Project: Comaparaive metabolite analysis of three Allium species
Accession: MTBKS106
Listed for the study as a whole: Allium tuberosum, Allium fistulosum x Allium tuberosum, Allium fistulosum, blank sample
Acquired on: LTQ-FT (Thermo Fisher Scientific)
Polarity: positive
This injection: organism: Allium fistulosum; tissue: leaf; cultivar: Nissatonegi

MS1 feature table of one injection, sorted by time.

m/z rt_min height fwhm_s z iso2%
224.012 19.94 9.4e4 16 - -
389.217 19.97 4.3e4 9 - -
435.186 19.97 1.8e4 12 - -
208.082 19.97 1.8e4 15 - -
387.015 19.97 1.8e4 11 - -
227.983 19.97 1.6e4 29 - -
376.032 19.97 1.4e4 65 - -
367.196 19.99 6.1e4 6 - -
589.191 20.02 8.9e4 10 1 -
786.281 20.05 5.8e4 8 - -
616.242 20.05 3.4e4 6 - -
470.098 20.05 1.5e4 31 - -
949.224 20.08 7.0e4 12 1 -
349.186 20.08 5.8e4 6 - -
1457.260 20.08 2.4e4 8 - -
366.212 20.08 2.1e4 8 - -
1457.060 20.10 3.9e4 6 - -
1456.656 20.10 2.2e4 9 - -
1457.459 20.13 3.8e4 8 - -
1456.856 20.13 3.6e4 9 - -
284.044 20.13 2.4e4 6 - -
236.164 20.13 1.4e4 8 - -
476.065 20.15 7.8e4 7 - -
502.080 20.15 1.6e4 13 - -
818.914 20.18 1.4e4 39 - -
628.194 20.20 2.1e4 27 - -
811.436 20.20 1.7e4 35 - -
224.012 20.22 9.1e4 36 - -
224.186 20.22 2.3e4 41 - -
812.420 20.22 1.7e4 38 - -
609.309 20.22 1.3e4 20 - -
810.399 20.24 5.8e4 46 - -
307.998 20.24 1.9e4 12 - -
470.120 20.24 1.7e4 16 - -
611.167 20.26 1.3e4 15 - -
142.097 20.29 4.4e4 25 - -
815.223 20.29 3.9e4 6 - -
1137.292 20.32 4.8e4 11 - -
472.124 20.32 4.1e4 15 - -
591.170 20.32 3.3e4 12 - -
294.264 20.32 1.6e4 92 - -
142.098 20.34 3.9e4 10 - -
284.044 20.34 2.9e4 7 - -
382.029 20.34 1.6e4 13 - -
367.196 20.37 3.6e4 7 - -
261.562 20.40 2.2e4 7 - -
419.190 20.40 2.0e4 13 - -
558.585 20.40 2.0e4 10 - -
608.125 20.43 2.9e4 15 - -
810.343 20.43 1.8e4 17 - -
492.059 20.46 1.9e4 10 - -
1079.285 20.48 5.3e4 7 - -
377.041 20.48 3.9e4 80 1 -
648.120 20.51 1.5e4 10 - -
387.201 20.54 6.5e4 10 - -
609.261 20.54 3.7e4 36 - -
470.114 20.57 8.4e4 10 - -
476.065 20.60 8.1e4 8 - -
550.102 20.60 2.9e4 18 - -
528.150 20.62 5.7e4 17 - -
241.074 20.62 3.4e4 11 - -
554.176 20.65 2.3e4 136 - -
402.567 20.68 5.6e4 14 - -
452.213 20.68 5.6e4 8 - -
489.106 20.68 4.3e4 9 - -
435.186 20.68 3.0e4 8 - -
560.111 20.68 1.7e4 12 - -
810.400 20.70 6.5e4 12 - -
142.097 20.70 5.0e4 19 - -
417.176 20.70 2.4e4 12 - -
198.185 20.70 2.1e4 27 - -
333.104 20.70 1.4e4 29 - -
1027.183 20.72 8.5e4 9 2 -
767.076 20.72 8.5e4 15 - -
762.097 20.72 5.0e4 19 - -
1333.247 20.72 4.4e4 6 1 -
693.613 20.72 3.9e4 7 - -
227.983 20.72 2.2e4 11 - -
886.111 20.75 4.9e4 14 1 -
142.097 20.75 4.3e4 9 - -
1143.486 20.75 2.7e4 12 2 -
1275.425 20.75 2.5e4 12 - -
1136.215 20.75 2.0e4 7 - -
382.029 20.75 1.4e4 35 - -
470.127 20.75 1.4e4 17 - -
350.217 20.77 6.3e4 6 - -
539.625 20.77 1.6e4 12 - -
562.118 20.83 2.5e4 25 - -
302.020 20.83 2.5e4 13 - -
224.012 20.88 1.0e5 11 - -
435.186 20.88 6.2e4 9 - -
676.096 20.88 4.3e4 16 - -
469.353 20.88 3.3e4 18 - -
1120.729 20.88 1.3e4 11 - -
452.212 20.91 3.2e4 9 - -
376.042 20.91 3.1e4 64 - -
489.105 20.91 3.0e4 7 - -
432.020 20.97 1.7e4 47 - -
480.157 20.97 1.3e4 26 - -
307.999 20.97 1.3e4 13 - -
